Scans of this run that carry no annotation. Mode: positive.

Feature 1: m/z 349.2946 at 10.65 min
89.0597, 100
133.0859, 47
195.1224, 31
85.1012, 20
107.0703, 8
177.1121, 7
151.0963, 7

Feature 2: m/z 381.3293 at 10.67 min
381.3297, 100
145.0428, 16
129.0479, 14
363.3198, 7
365.2979, 4
347.2878, 3
131.0271, 3
113.0166, 1
147.0222, 1
331.2622, 1

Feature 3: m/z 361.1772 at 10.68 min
90.9767, 100
158.9642, 55
226.9518, 15

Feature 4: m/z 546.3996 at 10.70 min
89.0598, 100
133.0859, 70
291.2318, 41
121.0646, 27
529.3713, 23
403.2318, 21
85.1012, 20
165.0909, 19
247.2056, 19
177.1121, 19
216.9227, 14
87.0440, 9
209.1171, 8
546.3948, 7
163.1118, 7
528.4767, 7
147.0805, 6
221.1371, 6
420.9370, 6
149.0960, 5
90.9762, 5
95.0858, 5

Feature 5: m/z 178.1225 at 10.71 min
178.1225, 100
119.0492, 44
91.0542, 13

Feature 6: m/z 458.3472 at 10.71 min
315.1799, 100
89.0597, 71
121.0648, 63
133.0859, 59
165.0910, 42
441.3212, 26
85.1013, 21
209.1172, 19
291.2314, 18
247.2053, 15
177.1124, 9
93.0700, 9
147.0806, 8
149.0960, 6
227.1285, 5
447.3477, 5
185.8891, 4
184.8897, 4

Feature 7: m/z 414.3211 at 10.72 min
271.1536, 100
121.0648, 61
89.0597, 48
165.0910, 38
133.0859, 22
85.1013, 20
209.1171, 12
346.2411, 7
397.2953, 7
177.1121, 6
93.0699, 6
291.2318, 5
183.1012, 4
247.2053, 4
147.0806, 4

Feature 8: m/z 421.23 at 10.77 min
421.2329, 100
90.9767, 47
80.9480, 41
146.9818, 32
321.1434, 29
216.9229, 27
226.9514, 23
158.9644, 21
221.0543, 9
203.0448, 5
284.8137, 3

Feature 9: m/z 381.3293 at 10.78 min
381.3297, 100
145.0428, 16
129.0478, 13
363.3192, 7
365.2986, 3
347.2878, 3
131.0270, 2
113.0166, 1
184.8893, 1
147.0218, 1

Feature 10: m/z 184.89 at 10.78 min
117.9797, 100
116.9719, 67
114.9564, 62
115.9641, 38
161.9697, 34
132.9666, 27
184.8889, 24
139.9880, 15
133.9747, 11
140.9956, 8
102.9563, 7
98.9611, 7

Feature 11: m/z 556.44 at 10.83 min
89.0598, 100
133.0859, 53
177.1121, 18
85.1013, 16
87.0442, 13
539.4145, 10
371.2272, 6
257.2474, 6
226.9517, 6
117.0910, 5
447.3460, 5
216.9223, 5
90.9768, 5

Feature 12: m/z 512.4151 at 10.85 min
89.0598, 100
133.0859, 56
177.1122, 16
85.1013, 16
495.3891, 12
327.2009, 12
257.2472, 5
117.0910, 5
97.1013, 4

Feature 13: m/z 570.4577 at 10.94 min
89.0598, 100
133.0860, 65
177.1124, 20
85.1013, 18
371.2276, 14
553.4322, 10
447.3466, 5
117.0909, 5
87.0444, 5

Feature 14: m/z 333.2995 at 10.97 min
89.0598, 100
151.0966, 65
85.1013, 30
133.0857, 13
107.0704, 8
301.2154, 6

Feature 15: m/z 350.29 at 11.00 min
151.0966, 100
89.0598, 76
85.1013, 21
133.0860, 17
333.2998, 8
179.0915, 5
107.0703, 5

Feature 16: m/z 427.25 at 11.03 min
427.2453, 100
386.1826, 22
90.9767, 14
167.1047, 12
301.1395, 5
315.1196, 5
340.1138, 3
189.0146, 3

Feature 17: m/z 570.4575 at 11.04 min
89.0598, 100
133.0860, 62
177.1122, 18
371.2267, 15
85.1013, 11
87.0442, 7

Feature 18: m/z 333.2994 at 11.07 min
89.0598, 100
151.0966, 50
85.1013, 17
133.0862, 16
107.0703, 6

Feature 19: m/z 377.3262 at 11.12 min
89.0598, 100
133.0860, 40
195.1229, 26
156.1386, 19
85.1012, 16
107.0701, 9
177.1122, 7
151.0966, 7

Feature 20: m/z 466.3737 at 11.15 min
89.0598, 100
239.1490, 84
133.0860, 81
85.1013, 28
421.3530, 23
177.1121, 18
151.0965, 8
195.1227, 7

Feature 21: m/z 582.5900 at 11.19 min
282.2789, 100
281.2948, 37
537.5358, 28
299.3051, 26

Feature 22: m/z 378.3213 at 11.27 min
151.0965, 100
89.0598, 68
179.0913, 53
85.1013, 37
156.1385, 21
157.1420, 20
133.0861, 20
161.0806, 16
87.0442, 6
98.0004, 5
333.3004, 4

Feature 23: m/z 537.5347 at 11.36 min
282.2787, 100
281.2946, 30
299.3050, 24
537.5355, 7

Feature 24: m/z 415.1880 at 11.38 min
116.0528, 100
172.1155, 89
415.1881, 87
119.0857, 12
243.0714, 4

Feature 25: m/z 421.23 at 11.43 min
421.2336, 100
146.9816, 26
321.1439, 24
90.9767, 16
80.9479, 13
221.0546, 10
216.9231, 9
158.9645, 8
284.8148, 7
226.9522, 7
203.0444, 6
107.9666, 2
91.9250, 2
141.0889, 2
341.2670, 1
96.0224, 1
256.0304, 1
292.3561, 1
200.8379, 1
250.7509, 1

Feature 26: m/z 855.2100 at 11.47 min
855.2061, 100
91.0575, 17
357.0690, 14
358.0688, 9
301.0605, 7
285.0100, 7
356.0681, 7
167.0549, 3
300.0596, 3
287.0076, 3
359.0285, 3
299.0614, 3
360.0310, 3
286.0110, 2
359.0683, 2
93.0543, 2
609.7205, 2
266.1185, 2
168.0589, 2
361.0272, 2
355.2567, 2
94.0830, 2

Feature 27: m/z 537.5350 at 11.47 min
282.2787, 100
281.2947, 31
299.3052, 22
537.5366, 8

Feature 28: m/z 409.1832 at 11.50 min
172.1155, 100
116.0529, 73
204.0877, 24
89.0421, 5

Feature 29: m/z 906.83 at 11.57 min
906.8359, 100
569.5024, 36
226.9515, 23
359.0303, 8
90.9768, 7
158.9644, 6
299.0609, 6
429.0900, 5
239.0952, 5
355.0699, 5
362.9280, 5
91.0573, 5
430.9175, 4
167.0552, 3
360.0255, 2
225.0424, 2
285.0092, 2
356.0676, 2
596.1999, 2
694.7496, 1
735.6319, 1

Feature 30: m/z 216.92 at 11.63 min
80.9480, 100
90.9767, 31
107.9668, 14

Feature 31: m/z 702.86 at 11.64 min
226.9517, 100
158.9641, 49
90.9767, 35
362.9263, 21
294.9386, 6
430.9145, 6

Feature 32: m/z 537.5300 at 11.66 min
282.2787, 100
281.2947, 30
299.3051, 23
537.5369, 5

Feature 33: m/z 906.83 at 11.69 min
906.8358, 100
226.9514, 40
569.5020, 35
158.9642, 15
90.9763, 10
91.0573, 8
299.0612, 8
430.9141, 8
359.0293, 7
239.0948, 7
362.9267, 6
355.0714, 5
225.0435, 3
167.0555, 3
429.0904, 2
285.0080, 2

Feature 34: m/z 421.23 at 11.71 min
421.2331, 100
90.9767, 72
80.9481, 65
216.9229, 55
158.9642, 39
226.9516, 33
321.1434, 28
146.9818, 25
221.0553, 9
107.9669, 3

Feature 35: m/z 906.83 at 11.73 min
906.8359, 100
226.9515, 42
569.5021, 36
158.9640, 17
362.9267, 12
430.9122, 8
90.9768, 8
359.0305, 7
355.0715, 6
299.0615, 6
91.0573, 6
239.0954, 5
429.0911, 2
285.0107, 2
221.0828, 2

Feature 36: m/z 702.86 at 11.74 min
226.9517, 100
158.9641, 47
90.9767, 33
362.9261, 22
430.9140, 5

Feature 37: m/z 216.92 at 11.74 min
80.9480, 100
90.9767, 30
107.9668, 15

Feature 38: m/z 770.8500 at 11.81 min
226.9515, 100
158.9642, 43
90.9767, 28
362.9270, 25
430.9156, 13
294.9362, 5

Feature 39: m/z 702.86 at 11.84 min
226.9517, 100
158.9642, 50
90.9767, 38
362.9261, 20
430.9122, 6
294.9382, 5

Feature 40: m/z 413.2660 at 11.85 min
413.2641, 100
301.1398, 22
90.9768, 13
372.1657, 6
82.9451, 5
189.0164, 5
115.0755, 4
170.8309, 4
319.3737, 4
336.7248, 3

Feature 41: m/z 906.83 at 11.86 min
906.8359, 100
226.9516, 39
569.5010, 31
158.9639, 19
90.9767, 13
430.9142, 11
362.9263, 10
359.0302, 6
355.0704, 6
91.0573, 6
239.0949, 5
299.0614, 5
167.0557, 4
429.0923, 4
225.0435, 2
430.0930, 2

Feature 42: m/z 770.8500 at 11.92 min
226.9516, 100
158.9641, 47
90.9766, 33
362.9265, 23
430.9133, 12
294.9377, 5

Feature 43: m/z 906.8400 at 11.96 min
906.8359, 100
569.5010, 37
226.9517, 15
158.9640, 7
90.9766, 5
91.0574, 5
359.0291, 4
362.9260, 4
299.0619, 4
355.0708, 4
430.9134, 4
167.0558, 2
429.0886, 2
225.0434, 2
239.0961, 2

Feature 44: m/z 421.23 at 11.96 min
421.2329, 100
90.9767, 42
80.9480, 34
146.9819, 27
321.1434, 25
216.9231, 23
158.9640, 22
226.9517, 17
221.0550, 9
203.0444, 6
148.9368, 2

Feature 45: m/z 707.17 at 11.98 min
707.1689, 100
162.9982, 24
298.9712, 17
230.9857, 7
158.9634, 4
571.7795, 4
101.1316, 3
365.4064, 3
92.0569, 3

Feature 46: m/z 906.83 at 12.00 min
906.8362, 100
226.9516, 47
569.5005, 35
158.9641, 23
90.9766, 13
430.9146, 11
362.9257, 8
91.0575, 8
359.0288, 8
239.0952, 7
355.0701, 6
299.0618, 6
167.0556, 4
429.0900, 4
226.9729, 2
225.0432, 2

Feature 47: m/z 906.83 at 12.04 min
906.8348, 100
226.9516, 51
569.5017, 32
158.9640, 19
90.9766, 13
362.9261, 11
430.9135, 10
359.0278, 8
91.0574, 7
239.0948, 6
355.0692, 6
299.0628, 5
167.0556, 5
429.0894, 5
285.0092, 4
225.0423, 4

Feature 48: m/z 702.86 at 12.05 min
226.9516, 100
158.9641, 51
90.9766, 37
362.9260, 22
430.9143, 6
294.9380, 5

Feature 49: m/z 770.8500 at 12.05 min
226.9515, 100
158.9641, 47
90.9766, 37
362.9266, 25
430.9133, 11

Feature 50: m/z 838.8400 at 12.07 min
226.9515, 100
158.9641, 37
90.9766, 26
362.9270, 22
430.9127, 20
294.9371, 6

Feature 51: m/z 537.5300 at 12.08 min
282.2787, 100
281.2946, 31
299.3051, 23
129.9876, 8
537.5370, 6

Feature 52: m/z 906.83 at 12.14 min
906.8357, 100
226.9516, 62
569.5006, 35
158.9642, 21
362.9261, 17
90.9766, 16
430.9130, 14
91.0572, 9
299.0595, 8
359.0279, 7
239.0953, 7
355.0704, 4
167.0558, 4

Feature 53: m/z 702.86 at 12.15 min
226.9516, 100
158.9641, 51
90.9767, 36
362.9267, 22
294.9381, 6
430.9128, 6

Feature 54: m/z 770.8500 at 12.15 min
226.9516, 100
158.9641, 47
90.9766, 34
362.9269, 20
430.9133, 14
294.9378, 5

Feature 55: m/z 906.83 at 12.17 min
906.8354, 100
226.9516, 74
569.5014, 36
158.9642, 31
90.9765, 20
362.9263, 20
430.9135, 19
359.0294, 10
239.0952, 7
299.0618, 6
355.0698, 6
91.0574, 6
429.0900, 5
294.9382, 4

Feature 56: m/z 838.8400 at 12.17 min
226.9516, 100
158.9642, 43
362.9268, 26
90.9767, 24
430.9138, 23
294.9378, 8

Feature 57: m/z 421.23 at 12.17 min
421.2330, 100
90.9766, 54
80.9480, 42
216.9229, 35
158.9642, 32
146.9817, 32
321.1429, 26
226.9515, 22
221.0546, 11
107.9668, 3
284.8140, 3
203.0455, 3

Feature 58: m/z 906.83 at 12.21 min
906.8361, 100
226.9516, 68
569.5016, 33
158.9642, 32
362.9268, 23
90.9768, 18
430.9147, 16
91.0573, 9
359.0266, 8
239.0945, 8
299.0608, 6
355.0701, 5
429.0916, 4

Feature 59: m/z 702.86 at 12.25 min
226.9516, 100
158.9642, 50
90.9767, 37
362.9267, 21
430.9142, 6
294.9375, 5

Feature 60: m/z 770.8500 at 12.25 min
226.9516, 100
158.9642, 49
90.9767, 37
362.9263, 24
430.9132, 11
294.9396, 5

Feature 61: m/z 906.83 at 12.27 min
906.8374, 100
226.9517, 92
569.5025, 41
158.9642, 36
90.9766, 28
362.9256, 23
430.9136, 22
91.0572, 9
359.0308, 7
299.0614, 6
239.0961, 6
294.9393, 5
167.0555, 5
225.0442, 5

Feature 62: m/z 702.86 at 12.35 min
226.9516, 100
158.9641, 53
90.9766, 37
362.9261, 23
430.9124, 5
294.9387, 5

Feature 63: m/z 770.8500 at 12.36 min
226.9516, 100
158.9642, 46
90.9767, 34
362.9266, 24
430.9124, 12
294.9377, 5

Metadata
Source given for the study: environmental samples
Instrument: Q Exactive
Preparation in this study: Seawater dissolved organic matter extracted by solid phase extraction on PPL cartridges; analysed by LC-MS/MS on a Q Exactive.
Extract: PPL solid phase extraction
Setting: coral reef
Material: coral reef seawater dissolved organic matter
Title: Coral Reef DOM - HRAMP
